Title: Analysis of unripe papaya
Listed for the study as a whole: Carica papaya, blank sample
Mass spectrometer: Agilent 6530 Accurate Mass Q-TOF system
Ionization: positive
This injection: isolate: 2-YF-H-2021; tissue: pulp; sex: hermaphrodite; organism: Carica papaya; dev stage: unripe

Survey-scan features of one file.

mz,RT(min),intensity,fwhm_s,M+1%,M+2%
528.407,33.59,1.3e3,11,-,-
464.356,33.60,1.8e3,6,37,-
151.095,33.60,1.6e3,9,-,-
319.281,33.62,1.6e3,10,-,-
336.312,33.64,4.1e3,9,26,-
513.414,33.64,3.0e3,7,22,-
338.217,33.65,1.3e3,5,-,-
760.572,33.66,1.9e3,23,-,-
418.292,33.66,1.4e3,5,-,-
337.214,33.67,3.8e3,5,-,-
279.223,33.67,1.7e3,4,-,-
270.168,33.67,1.3e3,2,-,-
427.368,33.67,1.4e3,7,-,-
107.070,33.68,2.4e3,12,-,-
405.299,33.69,1.6e3,19,-,-
230.246,33.69,1.3e3,11,-,-
293.173,33.69,3.0e3,6,-,-
240.132,33.69,1.3e3,8,-,-
369.126,33.71,1.5e3,3,-,-
275.255,33.72,2.0e3,7,-,-
482.399,33.72,1.5e3,12,-,-
130.050,33.72,1.9e3,23,-,-
103.954,33.72,1.4e3,11,-,-
469.390,33.74,3.0e3,7,-,-
228.195,33.76,3.0e3,40,-,-
261.108,33.76,2.9e3,33,-,-
482.400,33.76,1.6e3,19,-,-
450.352,33.76,1.4e3,16,-,-
575.501,33.76,1.3e3,2,-,-
516.412,33.77,1.3e3,3,-,-
172.096,33.79,2.6e3,4,-,-
226.179,33.79,1.4e3,17,-,-
158.080,33.79,1.3e3,10,-,-
279.224,33.79,1.7e3,7,-,-
228.197,33.82,2.6e3,3,-,-
407.336,33.83,1.3e3,2,-,-
452.321,33.84,2.5e3,10,-,-
447.274,33.84,1.3e3,2,-,-
568.453,33.84,3.3e3,6,47,41
273.094,33.84,2.1e3,2,-,-
157.012,33.84,1.6e3,5,-,-
185.082,33.85,3.1e3,3,-,-
217.032,33.85,1.5e3,3,-,-
447.267,33.85,1.3e3,2,-,-
806.560,33.85,1.3e3,20,-,-
139.001,33.86,2.2e3,4,-,-
405.290,33.86,2.0e3,3,-,-
448.292,33.86,2.8e3,5,-,-
273.096,33.86,2.1e3,5,-,-
462.295,33.86,1.5e3,2,-,-
59.059,33.86,2.5e3,24,-,-
259.153,33.87,2.1e3,5,-,-
407.331,33.87,1.6e3,5,37,-
129.017,33.87,2.8e3,5,-,-
447.273,33.87,1.4e3,2,-,-
427.307,33.88,1.4e3,10,-,-
484.374,33.89,1.3e3,2,-,-
172.096,33.90,2.6e3,10,-,-
438.375,33.91,2.1e3,24,-,-
398.230,33.91,1.4e3,18,-,-
307.265,33.92,1.4e3,3,-,-
127.072,33.94,2.1e3,9,-,-
171.146,33.94,3.5e3,19,-,-
279.223,33.94,1.6e3,6,-,-
261.107,33.95,2.4e3,3,-,-
279.228,33.95,1.4e3,4,-,-
381.337,33.95,4.2e3,7,-,-
193.143,33.95,1.4e3,15,-,-
358.290,33.95,1.3e3,8,-,-
364.318,33.96,1.6e3,7,-,-
228.226,33.97,2.1e3,3,-,-
230.245,33.97,1.4e3,8,-,-
392.288,33.97,1.3e3,5,-,-
264.197,33.98,1.9e3,3,-,-
244.189,33.98,1.3e3,7,-,-
394.348,33.99,1.8e3,8,-,-
338.326,33.99,1.4e3,3,-,-
305.251,34.01,2.2e3,3,-,-
350.323,34.01,2.5e3,9,-,-
263.235,34.01,2.3e3,6,-,-
264.195,34.01,1.5e3,1,-,-
282.268,34.02,1.5e3,6,-,-
392.284,34.02,1.4e3,1,-,-
405.298,34.02,1.4e3,2,-,-
289.239,34.02,2.4e3,3,-,-
212.164,34.02,1.8e3,5,-,-
130.158,34.04,1.7e3,49,-,-
392.290,34.05,1.5e3,3,-,-
485.288,34.05,1.6e3,4,-,-
543.341,34.06,1.6e3,4,48,-
502.314,34.06,2.7e3,5,-,-
300.289,34.06,1.6e3,3,-,-
293.282,34.08,1.8e3,2,-,-
516.332,34.08,1.3e3,6,-,-
358.293,34.09,1.9e3,15,-,-
300.286,34.09,1.4e3,4,-,-
363.308,34.09,1.4e3,5,-,-
405.299,34.09,1.4e3,2,-,-
172.098,34.11,2.0e3,2,-,-
434.274,34.11,1.3e3,8,-,-
